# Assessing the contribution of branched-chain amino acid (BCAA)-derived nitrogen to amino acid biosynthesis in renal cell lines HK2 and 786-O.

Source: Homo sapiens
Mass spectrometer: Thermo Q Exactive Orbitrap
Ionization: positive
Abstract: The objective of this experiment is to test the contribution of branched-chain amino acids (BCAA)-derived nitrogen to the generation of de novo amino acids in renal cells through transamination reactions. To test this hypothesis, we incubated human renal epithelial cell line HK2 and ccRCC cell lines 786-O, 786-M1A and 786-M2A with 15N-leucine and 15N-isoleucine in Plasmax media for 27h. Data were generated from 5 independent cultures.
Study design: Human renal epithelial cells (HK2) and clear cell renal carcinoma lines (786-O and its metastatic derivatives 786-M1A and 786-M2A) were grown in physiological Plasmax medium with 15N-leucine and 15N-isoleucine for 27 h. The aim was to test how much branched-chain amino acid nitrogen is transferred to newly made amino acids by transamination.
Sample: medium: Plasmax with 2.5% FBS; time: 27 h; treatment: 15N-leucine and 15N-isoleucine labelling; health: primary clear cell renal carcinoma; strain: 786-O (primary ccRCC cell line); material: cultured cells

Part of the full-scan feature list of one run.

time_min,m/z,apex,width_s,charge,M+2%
1.56,547.317,4.8e5,12,-,-
1.56,500.268,4.4e5,9,-,-
1.56,343.167,4.4e5,19,-,-
1.56,411.236,4.2e5,12,-,-
1.56,459.265,4.1e5,12,-,-
1.56,209.153,4.0e5,14,-,-
1.56,532.314,3.9e5,8,-,-
1.56,339.179,3.9e5,12,-,-
1.56,524.334,3.8e5,6,-,-
1.56,544.294,3.7e5,7,-,-
1.56,460.273,3.6e5,10,-,-
1.56,572.332,3.5e5,8,-,-
1.56,171.137,3.5e5,9,-,-
1.56,635.370,3.4e5,8,-,-
1.56,409.220,3.2e5,10,-,-
1.56,412.268,3.2e5,10,-,-
1.56,431.093,3.1e5,12,-,-
1.56,193.100,3.0e5,18,-,-
1.56,428.263,2.9e5,9,-,-
1.56,598.352,2.9e5,8,-,-
1.56,221.116,2.6e5,8,-,-
1.56,622.405,2.4e5,6,-,-
1.56,223.096,2.3e5,9,-,-
1.56,209.095,2.3e5,9,-,-
1.58,98.984,1.0e6,27,-,-
1.58,372.221,1.0e6,8,-,-
1.58,239.127,9.3e5,10,-,-
1.58,500.320,8.1e5,14,1,-
1.58,550.348,8.0e5,10,1,-
1.58,377.232,7.1e5,8,-,-
1.58,316.176,6.1e5,30,-,-
1.58,416.247,5.7e5,6,-,-
1.58,569.330,5.7e5,8,2,-
1.58,502.291,5.6e5,8,-,-
1.58,443.270,5.3e5,9,-,-
1.58,652.409,5.3e5,9,-,-
1.58,467.223,4.8e5,9,-,-
1.58,456.242,4.8e5,6,-,-
1.58,506.359,4.4e5,12,-,-
1.58,696.435,4.1e5,7,-,-
1.58,155.046,3.9e5,8,-,-
1.58,526.290,3.8e5,9,-,-
1.58,480.306,3.8e5,8,-,-
1.58,235.153,3.7e5,9,-,-
1.58,488.287,3.5e5,7,-,-
1.58,725.555,3.4e5,17,-,-
1.58,249.184,3.2e5,16,-,-
1.58,522.318,3.1e5,10,-,-
1.58,118.065,3.1e5,27,-,-
1.58,105.033,2.9e5,10,-,-
1.58,204.105,2.9e5,8,-,-
1.58,225.148,2.9e5,9,-,-
1.58,325.157,2.6e5,14,-,-
1.58,221.138,2.6e5,6,-,-
1.58,706.382,2.4e5,8,-,-
1.58,205.085,2.4e5,16,-,-
1.58,163.111,2.3e5,10,-,-
1.58,343.131,2.3e5,15,-,-
1.58,237.910,1.9e5,9,-,-
1.60,158.153,1.1e6,22,-,-
1.60,508.374,1.0e6,12,1,-
1.60,345.183,9.5e5,28,1,-
1.60,207.158,8.9e5,9,-,-
1.60,474.290,8.6e5,9,2,-
1.60,608.384,8.1e5,10,-,-
1.60,436.354,8.0e5,10,1,-
1.60,192.138,7.5e5,10,-,-
1.60,503.292,6.4e5,9,2,-
1.60,452.276,6.3e5,9,2,-
1.60,172.133,5.9e5,10,-,-
1.60,342.175,4.1e5,12,-,-
1.60,662.356,4.1e5,9,-,-
1.60,386.200,3.3e5,13,-,-
1.60,228.195,3.2e5,6,-,-
1.60,427.388,3.0e5,10,-,-
1.60,355.219,2.9e5,5,-,-
1.60,438.296,2.9e5,6,-,-
1.60,546.352,2.5e5,6,-,-
1.60,191.163,2.4e5,254,-,-
1.60,482.322,2.3e5,8,-,-
1.60,149.059,2.1e5,9,-,-
1.60,510.281,2.0e5,9,-,-
1.62,226.179,7.0e5,8,-,-
1.62,277.127,6.6e5,9,-,-
1.62,299.109,5.7e5,8,-,-
1.62,618.330,5.3e5,9,-,-
1.62,298.148,4.5e5,10,-,-
1.62,331.174,4.2e5,8,-,-
1.62,117.069,3.9e5,27,-,-
1.62,399.357,3.9e5,8,-,-
1.62,412.216,3.7e5,6,-,-
1.62,534.310,3.4e5,12,-,-
1.62,368.190,2.8e5,9,-,-
1.62,224.185,2.7e5,6,-,-
1.62,167.154,2.7e5,12,-,-
1.62,353.156,2.5e5,5,-,-
1.62,576.319,2.4e5,14,-,-
1.64,294.153,1.0e6,9,-,-
1.64,244.190,7.1e5,9,-,-
1.64,574.304,6.3e5,9,-,-
1.64,363.176,4.3e5,25,-,-
1.64,493.375,3.7e5,6,-,-
1.64,432.322,3.3e5,6,-,-
1.64,544.336,3.0e5,8,-,-
1.64,267.143,3.0e5,15,-,-
1.64,273.168,2.8e5,6,-,-
1.64,398.325,2.6e5,7,-,-
1.64,313.163,2.4e5,5,-,-
1.64,386.237,1.8e5,7,-,-
1.67,371.325,8.8e5,8,-,-
1.67,408.322,7.1e5,9,-,-
1.67,491.359,6.5e5,8,-,-
1.67,490.284,6.1e5,12,-,-
1.67,452.311,6.0e5,8,-,-
1.67,494.323,4.8e5,8,-,-
1.67,247.110,4.7e5,5,-,-
1.67,430.263,4.1e5,6,-,-
1.67,167.106,3.8e5,15,-,-
1.67,417.335,3.1e5,26,-,-
1.67,173.164,2.4e5,5,-,-
1.67,724.393,1.8e5,5,-,-
1.67,191.127,1.7e5,8,-,-
1.67,169.085,1.5e5,10,-,-
1.69,446.258,9.3e5,10,-,-
1.69,327.200,9.2e5,6,-,-
1.69,416.335,6.7e5,6,-,-
1.69,179.127,6.3e5,8,-,-
1.69,288.288,3.8e5,31,-,-
1.69,398.340,3.7e5,32,-,-
1.69,183.101,3.3e5,12,-,-
1.69,578.335,3.1e5,9,-,-
1.69,210.169,2.9e5,9,-,-
1.69,622.362,2.8e5,10,-,-
1.69,482.357,2.8e5,6,-,-
1.69,636.341,2.5e5,6,-,-
1.69,411.221,2.2e5,5,-,-
1.71,159.047,9.5e5,5,-,-
1.71,416.211,8.2e5,8,-,-
1.71,442.227,8.0e5,9,-,-
1.71,486.252,7.7e5,9,-,-
1.71,297.153,7.4e5,8,-,-
1.71,398.201,7.0e5,6,-,-
1.71,165.112,6.1e5,5,-,-
1.71,367.195,6.0e5,5,-,-
1.71,365.276,4.6e5,5,-,-
1.71,548.289,4.0e5,9,-,-
1.71,430.227,3.1e5,14,-,-
1.71,488.268,2.9e5,15,-,-
1.71,313.174,2.7e5,10,-,-
1.71,306.180,2.5e5,10,-,-
1.71,146.117,2.3e5,13,-,-
1.71,155.106,1.8e5,18,-,-
1.71,474.253,1.7e5,6,-,-
1.73,323.169,1.0e6,5,-,-
1.73,235.117,1.0e6,6,-,-
1.73,279.143,9.1e5,6,-,-
1.73,284.133,7.8e5,6,-,-
1.73,460.237,5.6e5,9,-,-
1.73,296.169,5.2e5,5,-,-
1.73,354.175,4.7e5,5,-,-
1.73,133.085,4.7e5,6,-,-
1.73,170.117,4.3e5,6,-,-
1.73,504.263,4.2e5,13,-,-
1.73,229.154,4.1e5,5,-,-
1.73,275.109,3.8e5,5,-,-
1.73,254.122,3.7e5,9,-,-
1.73,180.101,3.6e5,13,-,-
1.73,261.130,3.5e5,5,-,-
1.73,174.112,3.4e5,9,-,-
1.73,267.107,3.2e5,5,-,-
1.73,269.158,3.2e5,5,-,-
1.73,592.315,3.1e5,10,-,-
1.73,444.242,2.8e5,9,-,-
1.73,188.127,2.7e5,8,-,-
1.73,502.248,2.5e5,5,-,-
1.73,177.111,2.5e5,8,-,-
1.73,341.179,2.4e5,9,-,-
1.73,228.122,2.3e5,5,-,-
1.73,103.039,2.0e5,5,-,-
1.73,488.232,1.6e5,6,-,-
1.73,240.170,1.6e5,13,-,-
1.73,254.157,1.5e5,28,-,-
1.75,109.058,8.7e5,6,-,-
1.75,226.128,7.6e5,6,-,-
1.75,167.086,6.4e5,8,-,-
1.75,192.068,6.3e5,5,-,-
1.75,229.060,4.6e5,6,-,-
1.75,116.052,3.7e5,5,-,-
1.75,247.166,3.5e5,8,-,-
1.75,260.185,3.3e5,6,-,-
1.75,225.133,3.3e5,6,-,-
1.75,144.065,2.9e5,8,-,-
1.75,212.148,2.8e5,8,-,-
1.75,122.090,2.7e5,5,-,-
1.75,452.393,2.2e5,9,-,-
1.75,234.133,2.2e5,21,-,-
1.75,198.112,2.0e5,9,-,-
1.75,246.133,1.9e5,15,-,-
1.77,205.063,8.0e5,8,-,-
1.77,194.117,5.9e5,18,-,-
